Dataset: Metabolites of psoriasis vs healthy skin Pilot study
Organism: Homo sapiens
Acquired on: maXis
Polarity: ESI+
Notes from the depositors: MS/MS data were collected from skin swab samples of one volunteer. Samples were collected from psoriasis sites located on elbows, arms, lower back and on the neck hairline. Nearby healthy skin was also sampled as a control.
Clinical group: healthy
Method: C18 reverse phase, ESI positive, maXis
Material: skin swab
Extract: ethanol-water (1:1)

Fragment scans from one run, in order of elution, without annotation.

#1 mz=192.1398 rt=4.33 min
MAJOR | 119.0490; 176.1485; 192.1374
MODERATE | 91.0552; 121.0996; 132.8892; 169.9610; 170.9762
MINOR | 117.1293

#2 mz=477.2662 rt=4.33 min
MAJOR | 95.0842; 133.0795; 155.0712; 227.1260; 249.1277; 261.1070; 271.1573; 289.1613; 313.1094; 441.2572; 443.2655; 459.2582; 461.1196; 475.2636

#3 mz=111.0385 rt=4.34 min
MAJOR | 88.0209; 89.0234; 99.0086; 106.0325

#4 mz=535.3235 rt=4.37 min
MAJOR | 191.1072; 533.2738; 533.3113; 535.3204
MODERATE | 149.0872; 173.0934; 203.0759; 219.1472; 245.1432; 249.1080; 323.1400; 337.1250; 405.1505; 467.1671

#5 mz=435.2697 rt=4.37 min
MAJOR | 137.0975; 143.0854; 185.1280; 210.9614; 217.1125; 242.1395; 243.1366; 247.1643; 277.1574; 371.2354; 373.2260; 381.2278; 395.8928; 435.2711

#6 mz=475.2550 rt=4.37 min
MAJOR | 83.0481; 93.0712; 111.0736; 183.0995; 212.1208; 258.2049; 281.2064; 293.1687; 375.2065; 433.0776; 441.2910; 442.2520; 457.2347; 459.2646

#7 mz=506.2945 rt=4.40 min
MAJOR | 149.0630; 163.1128; 227.1181; 228.1308; 243.1614; 245.1324; 283.0228; 310.1301; 433.2969; 451.2422; 469.2576; 473.2624; 488.1728; 489.2641

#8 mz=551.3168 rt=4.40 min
MAJOR | 109.0340; 153.0553; 209.1118; 319.9460; 336.6761; 393.1825; 473.2148; 496.2970; 513.2867; 528.0378; 549.3049; 549.3549; 549.3837; 551.3206

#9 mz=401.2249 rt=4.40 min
MAJOR | 99.0413; 111.0798; 121.1062; 125.0605; 136.1100; 158.1111; 167.1019; 168.1288; 245.1529; 267.2039; 287.1042; 303.0501; 317.1820; 399.2353

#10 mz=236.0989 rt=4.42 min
MAJOR | 90.9791; 97.0678; 107.0831; 144.1121; 171.0957; 172.1426; 189.0488; 204.0686; 209.0456; 218.1514; 219.9394; 227.0595; 228.0587; 233.0664

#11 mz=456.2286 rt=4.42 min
MAJOR | 211.0955; 267.1199; 456.2292
MODERATE | 125.0938; 138.0464; 203.1325; 212.1005; 227.1200; 239.1274; 239.1604; 245.1395; 285.1235; 287.1075; 454.4248

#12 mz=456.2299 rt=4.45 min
MAJOR | 239.1255
MODERATE | 127.0760; 157.1775; 163.8185; 200.0868; 219.7507; 235.1255; 238.8745; 240.1234; 275.1421; 343.1338; 355.1049; 357.1149; 383.1806
